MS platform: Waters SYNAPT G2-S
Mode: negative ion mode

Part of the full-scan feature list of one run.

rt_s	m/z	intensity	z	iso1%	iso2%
26	290.883	1.0e2	-	-	-
46	166.044	1.0e3	-	-	-
46	146.046	5.7e2	-	-	-
51	224.971	1.1e3	-	-	-
51	190.017	1.0e3	-	-	-
51	285.062	1.0e3	-	-	-
51	115.004	1.0e3	-	-	-
51	119.035	8.2e2	-	-	-
51	145.015	7.3e2	-	-	-
51	142.051	6.8e2	-	-	-
51	189.004	6.2e2	-	-	-
51	130.051	5.0e2	-	-	-
54	217.910	8.5e2	-	-	-
59	168.890	9.1e2	-	-	-
59	253.919	8.7e2	-	-	-
59	275.901	7.1e2	-	-	-
59	196.885	3.2e2	-	-	-
63	199.941	9.5e2	-	-	-
63	228.939	6.5e2	-	-	-
63	289.936	5.6e2	-	-	-
63	353.995	5.6e2	-	-	-
63	155.952	5.1e2	-	-	-
63	370.904	4.4e2	-	-	-
63	216.099	4.4e2	-	-	-
63	422.000	4.0e2	-	-	-
66	248.969	1.0e3	-	-	-
66	160.062	1.0e3	-	-	-
66	280.989	8.4e2	-	-	-
66	430.984	8.3e2	-	-	-
66	258.992	7.7e2	-	-	-
66	292.958	7.0e2	-	-	-
66	463.107	3.5e2	-	-	-
71	148.041	8.7e2	-	-	-
71	338.088	8.1e2	-	-	-
71	270.956	5.7e2	-	-	-
71	180.912	5.1e2	-	-	-
71	284.089	5.0e2	-	-	-
71	252.949	4.2e2	-	-	-
71	151.003	3.5e2	-	-	-
74	418.109	9.3e2	-	-	-
74	329.089	7.7e2	-	-	-
74	157.014	7.7e2	-	-	-
74	206.988	7.4e2	-	-	-
74	412.975	2.7e2	-	-	-
74	369.040	2.3e2	-	-	-
79	154.062	1.1e3	-	-	-
79	245.114	8.7e2	-	-	-
79	245.093	3.8e2	-	-	-
79	387.045	3.4e2	-	-	-
82	267.074	1.0e3	-	-	-
82	323.038	8.0e2	-	-	-
82	130.967	4.0e2	-	-	-
82	463.020	3.7e2	-	-	-
82	235.926	3.0e2	-	-	-
82	101.941	2.6e2	-	-	-
87	229.069	1.1e3	-	-	-
87	152.072	9.7e2	-	-	-
87	232.976	8.8e2	-	-	-
87	234.002	8.4e2	-	-	-
87	186.930	7.8e2	-	-	-
87	171.027	7.2e2	-	-	-
87	382.030	6.8e2	-	-	-
87	229.120	4.8e2	-	-	-
87	232.997	4.1e2	-	-	-
87	168.078	3.5e2	-	-	-
87	130.087	3.4e2	-	-	-
87	215.054	3.2e2	-	-	-
87	254.928	3.0e2	-	-	-
91	198.041	1.0e3	-	-	-
91	135.031	9.4e2	-	-	-
91	244.969	2.0e2	-	-	-
94	439.017	1.1e3	-	-	-
94	210.039	6.5e2	-	-	-
99	269.077	1.1e3	-	-	-
99	174.956	9.6e2	-	-	-
99	145.931	5.4e2	-	-	-
99	112.986	3.9e2	-	-	-
99	239.903	3.2e2	-	-	-
102	265.093	1.0e3	-	-	-
102	423.076	6.9e2	-	-	-
102	246.044	6.9e2	-	-	-
102	276.055	6.9e2	-	-	-
111	377.107	9.1e2	-	-	-
111	375.091	8.2e2	-	-	-
111	152.035	7.7e2	-	-	-
115	171.066	9.9e2	-	-	-
115	356.095	9.6e2	-	-	-
115	101.025	9.2e2	-	-	-
115	417.102	9.0e2	-	-	-
119	231.087	1.1e3	-	-	-
119	233.103	1.1e3	-	-	-
119	403.122	9.6e2	-	-	-
119	290.068	7.5e2	-	-	-
119	431.118	5.8e2	-	-	-
122	157.014	6.6e2	-	-	-
122	443.117	6.4e2	-	-	-
127	201.076	8.6e2	-	-	-
127	241.071	6.3e2	-	-	-
131	391.159	1.1e3	-	-	-
136	285.007	6.6e2	-	-	-
139	479.118	7.4e2	-	-	-
139	315.017	7.2e2	-	-	-
148	285.134	1.0e3	-	-	-
148	299.021	7.1e2	-	-	-
148	332.115	6.4e2	-	-	-
148	449.199	5.5e2	-	-	-
151	235.059	8.3e2	-	-	-
151	301.038	8.1e2	-	-	-
151	369.118	7.9e2	-	-	-
156	429.137	9.9e2	-	-	-
156	469.168	8.2e2	-	-	-
156	409.110	6.6e2	-	-	-
156	411.072	4.4e2	-	-	-
160	351.146	8.5e2	-	-	-
164	497.191	1.0e3	-	-	-
164	227.129	8.1e2	-	-	-
164	174.056	5.8e2	-	-	-
180	195.051	5.7e2	-	-	-
184	283.118	1.1e3	-	-	-
184	405.173	1.1e3	-	-	-
188	429.137	1.1e3	-	-	-
188	431.190	1.0e3	-	-	-
188	427.159	8.3e2	-	-	-
188	295.116	7.4e2	-	-	-
188	213.113	5.9e2	-	-	-
188	283.153	5.5e2	-	-	-
193	299.023	1.0e3	-	-	-
193	443.153	9.1e2	-	-	-
193	513.158	7.7e2	-	-	-
193	333.192	7.0e2	-	-	-
193	246.038	4.2e2	-	-	-
193	355.102	2.1e2	-	-	-
196	425.105	1.0e3	-	-	-
196	269.140	7.4e2	-	-	-
196	258.135	5.8e2	-	-	-
196	417.085	4.3e2	-	-	-
196	315.018	3.5e2	-	-	-
196	471.146	3.5e2	-	-	-
201	249.076	1.1e3	-	-	-
201	409.114	8.9e2	-	-	-
201	332.118	7.4e2	-	-	-
201	285.041	6.7e2	-	-	-
201	215.129	6.3e2	-	-	-
201	123.082	6.0e2	-	-	-
201	473.104	3.1e2	-	-	-
201	497.124	3.1e2	-	-	-
201	254.919	2.2e2	-	-	-
204	229.108	9.3e2	-	-	-
204	431.154	7.3e2	-	-	-
204	462.143	6.4e2	-	-	-
204	185.118	6.2e2	-	-	-
204	251.091	5.2e2	-	-	-
204	291.086	4.0e2	-	-	-
208	447.188	1.1e3	-	-	-
208	497.199	1.1e3	-	-	-
208	313.038	1.1e3	-	-	-
208	435.187	3.7e2	-	-	-
213	421.112	8.0e2	-	-	-
213	254.926	4.9e2	-	-	-
213	386.152	2.9e2	-	-	-
216	217.049	1.1e3	-	-	-
216	495.185	9.4e2	-	-	-
216	443.192	8.8e2	-	-	-
216	271.155	8.8e2	-	-	-
216	151.076	5.3e2	-	-	-
216	331.139	3.8e2	-	-	-
216	359.171	3.5e2	-	-	-
216	493.169	3.3e2	-	-	-
221	449.106	6.8e2	-	-	-
221	287.187	2.5e2	-	-	-
221	322.909	2.0e2	-	-	-
224	357.118	6.7e2	-	-	-
224	367.102	5.0e2	-	-	-
224	312.182	3.2e2	-	-	-
224	473.163	1.7e2	-	-	-
229	253.105	6.1e2	-	-	-
229	403.101	5.3e2	-	-	-
229	455.159	3.5e2	-	-	-
229	430.178	3.3e2	-	-	-
229	131.036	2.8e2	-	-	-
229	157.013	2.6e2	-	-	-
229	143.935	1.7e2	-	-	-
233	239.130	8.7e2	-	-	-
233	497.106	5.1e2	-	-	-
233	235.098	4.7e2	-	-	-
233	213.114	3.9e2	-	-	-
233	261.075	3.6e2	-	-	-
233	186.930	3.4e2	-	-	-
233	461.205	2.7e2	-	-	-
236	149.061	1.1e3	-	-	-
236	467.151	1.1e3	-	-	-
236	267.122	7.2e2	-	-	-
236	499.218	5.0e2	-	-	-
236	181.087	3.1e2	-	-	-
236	207.931	2.9e2	-	-	-
241	389.216	1.0e3	-	-	-
241	193.087	6.2e2	-	-	-
244	373.150	7.2e2	-	-	-
244	343.102	3.7e2	-	-	-
249	343.085	1.0e3	-	-	-
249	309.131	9.2e2	-	-	-
249	242.996	9.1e2	-	-	-
249	195.913	7.7e2	-	-	-
249	607.235	3.3e2	-	-	-
253	413.217	4.4e2	-	-	-
253	167.918	2.5e2	-	-	-
253	491.154	2.2e2	-	-	-
253	520.909	1.6e2	-	-	-
257	532.145	7.3e2	-	-	-
257	525.229	5.9e2	-	-	-
257	316.123	5.7e2	-	-	-
257	167.071	4.0e2	-	-	-
261	539.247	1.0e3	1	33	-
261	477.176	4.1e2	-	-	-
261	179.071	4.1e2	-	-	-
261	289.107	3.9e2	-	-	-
261	310.930	3.7e2	-	-	-
261	149.908	3.2e2	-	-	-
261	397.859	3.1e2	-	-	-
261	452.920	2.5e2	-	-	-
261	203.001	1.6e2	-	-	-
264	281.103	6.6e2	-	-	-
264	421.112	5.4e2	-	-	-
264	461.202	3.7e2	-	-	-
264	371.135	3.0e2	-	-	-
264	310.107	2.2e2	-	-	-
269	153.092	1.1e3	-	-	-
269	325.039	8.2e2	-	-	-
269	441.139	6.4e2	-	-	-
269	439.157	4.0e2	-	-	-
277	367.138	8.7e2	-	-	-
277	430.216	8.3e2	-	-	-
277	443.190	6.6e2	-	-	-
277	334.132	5.3e2	-	-	-
281	447.223	1.1e3	-	-	-
281	453.173	1.0e3	-	-	-
281	513.192	1.0e3	-	-	-
281	273.077	4.6e2	-	-	-
281	415.160	3.7e2	-	-	-
281	515.211	2.4e2	-	-	-
285	563.133	8.5e2	-	-	-
285	541.264	6.5e2	-	-	-
285	197.081	3.6e2	-	-	-
289	101.941	1.0e3	-	-	-
289	339.866	3.2e2	-	-	-
292	201.113	8.3e2	-	-	-
292	475.198	7.2e2	-	-	-
292	457.171	5.9e2	-	-	-
292	685.091	5.8e2	-	-	-
292	206.972	2.0e2	-	-	-
297	393.239	7.5e2	-	-	-
297	384.933	4.3e2	-	-	-
297	293.103	3.3e2	-	-	-
297	102.957	2.3e2	-	-	-
301	317.880	3.3e2	-	-	-
301	237.907	2.1e2	-	-	-
301	211.908	2.0e2	-	-	-
301	329.872	2.0e2	-	-	-
301	107.050	1.8e2	-	-	-
305	388.168	1.1e3	-	-	-
305	399.131	5.9e2	-	-	-
305	452.922	3.2e2	-	-	-
305	347.207	2.7e2	-	-	-
305	213.113	2.4e2	-	-	-
305	241.106	2.1e2	-	-	-
309	501.193	1.0e3	-	-	-
309	149.061	9.6e2	-	-	-
309	316.947	8.0e2	-	-	-
309	333.094	5.3e2	-	-	-
309	387.239	4.6e2	-	-	-
309	397.858	4.3e2	-	-	-
309	445.170	3.5e2	-	-	-
309	271.874	2.9e2	-	-	-
309	181.123	2.8e2	-	-	-
309	263.104	2.4e2	-	-	-
309	446.907	2.2e2	-	-	-
314	101.941	1.1e3	-	-	-
314	331.116	6.6e2	-	-	-
314	322.913	2.1e2	-	-	-
314	371.900	2.0e2	-	-	-
314	117.936	1.2e2	-	-	-
317	151.924	7.7e2	-	-	-
317	403.159	7.0e2	-	-	-
317	576.019	5.9e2	-	-	-
317	291.123	2.4e2	-	-	-
317	158.980	2.3e2	-	-	-
317	514.889	1.9e2	-	-	-
317	180.913	1.7e2	-	-	-
317	268.867	1.6e2	-	-	-
320	180.973	8.3e2	-	-	-
320	352.853	2.8e2	-	-	-
320	475.837	2.4e2	-	-	-
325	485.163	9.6e2	-	-	-
325	243.880	7.1e2	-	-	-
325	297.902	2.9e2	-	-	-
325	207.931	2.9e2	-	-	-
325	407.850	2.4e2	-	-	-
329	451.158	1.1e3	-	-	-
329	427.156	1.0e3	-	-	-
329	242.943	8.3e2	-	-	-
329	146.961	7.6e2	-	-	-
329	289.885	5.4e2	-	-	-
329	194.905	3.4e2	-	-	-
333	254.918	3.7e2	-	-	-
333	357.053	2.7e2	-	-	-
337	385.168	7.7e2	-	-	-
337	219.065	7.0e2	-	-	-
337	429.191	3.6e2	-	-	-
337	457.175	3.1e2	-	-	-
342	386.151	1.0e3	-	-	-
342	339.865	2.7e2	-	-	-
342	150.915	1.8e2	-	-	-
342	114.934	1.7e2	-	-	-
345	391.158	7.2e2	-	-	-
345	157.012	4.4e2	-	-	-
345	493.168	4.3e2	-	-	-
345	283.049	3.7e2	-	-	-
345	381.113	3.3e2	-	-	-
345	349.201	3.2e2	-	-	-
345	275.090	2.8e2	-	-	-
345	304.913	2.1e2	-	-	-
348	361.185	7.9e2	-	-	-
348	229.144	5.9e2	-	-	-
348	212.002	2.6e2	-	-	-
357	253.107	6.0e2	-	-	-
357	467.151	3.2e2	-	-	-
361	430.175	3.1e2	-	-	-
365	397.111	8.7e2	-	-	-
365	443.154	6.2e2	-	-	-
365	444.193	6.1e2	-	-	-
365	471.184	6.0e2	-	-	-
370	612.264	8.8e2	-	-	-
370	445.166	7.7e2	-	-	-
370	285.133	6.3e2	-	-	-
370	327.107	5.7e2	-	-	-
370	348.147	4.4e2	-	-	-
373	521.160	6.8e2	-	-	-
373	515.209	3.1e2	-	-	-
377	247.074	9.8e2	-	-	-
377	344.153	8.9e2	-	-	-
377	395.188	6.1e2	-	-	-
382	523.175	9.7e2	-	-	-
382	337.163	5.4e2	-	-	-
382	317.196	4.4e2	-	-	-
382	362.162	3.7e2	-	-	-
385	145.062	9.8e2	-	-	-
385	299.149	8.4e2	-	-	-
385	375.201	5.6e2	-	-	-
385	545.257	4.6e2	-	-	-
390	255.159	1.1e3	-	-	-
390	485.201	1.1e3	-	-	-
390	525.195	1.0e3	-	-	-
390	157.014	9.6e2	-	-	-
390	103.004	9.2e2	-	-	-
390	489.234	7.3e2	-	-	-
390	257.175	6.2e2	-	-	-
394	533.293	1.0e3	-	-	-
394	525.231	9.5e2	-	-	-
394	181.123	8.6e2	-	-	-
394	473.234	8.4e2	-	-	-
394	267.159	8.2e2	-	-	-
394	487.217	5.8e2	-	-	-
398	313.166	1.1e3	-	-	-
398	387.237	9.3e2	-	-	-
398	497.161	9.0e2	-	-	-
398	369.190	8.3e2	-	-	-
398	461.198	7.0e2	-	-	-
398	439.231	5.1e2	-	-	-
398	329.196	4.6e2	-	-	-
398	447.260	3.3e2	-	-	-
402	373.185	9.6e2	-	-	-
402	505.207	7.8e2	-	-	-
402	469.204	6.4e2	-	-	-
402	475.252	6.3e2	-	-	-
402	531.221	5.7e2	-	-	-
402	364.177	5.7e2	-	-	-
402	311.186	5.6e2	-	-	-
402	309.170	4.8e2	-	-	-
402	371.242	4.6e2	-	-	-
405	162.023	1.0e3	-	-	-
405	353.196	5.4e2	-	-	-
410	453.248	1.1e3	-	-	-
410	279.122	9.0e2	-	-	-
410	465.174	7.3e2	-	-	-
410	369.227	7.3e2	-	-	-
410	321.169	7.1e2	-	-	-
410	399.199	4.8e2	-	-	-
410	485.274	4.4e2	-	-	-
414	351.180	9.9e2	-	-	-
414	501.268	6.4e2	-	-	-
414	429.249	5.3e2	-	-	-
414	195.913	5.1e2	-	-	-
414	323.186	5.1e2	-	-	-
414	486.240	4.2e2	-	-	-
414	313.202	4.1e2	-	-	-
419	232.059	9.9e2	-	-	-
419	491.250	7.1e2	-	-	-
419	403.232	5.4e2	-	-	-
419	417.247	4.1e2	-	-	-
422	443.262	9.0e2	-	-	-
